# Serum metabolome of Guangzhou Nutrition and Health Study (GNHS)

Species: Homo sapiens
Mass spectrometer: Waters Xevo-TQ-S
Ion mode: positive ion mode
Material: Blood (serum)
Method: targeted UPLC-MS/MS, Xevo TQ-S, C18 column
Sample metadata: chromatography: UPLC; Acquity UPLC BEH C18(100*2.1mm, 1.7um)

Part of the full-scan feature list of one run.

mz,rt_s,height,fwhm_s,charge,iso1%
121.900,97,6.8e6,4,-,-
267.000,111,2.4e7,10,-,-
121.900,114,2.9e4,2,-,-
121.900,117,2.7e4,2,-,-
271.970,122,1.0e5,4,-,-
271.970,138,3.0e3,1,-,-
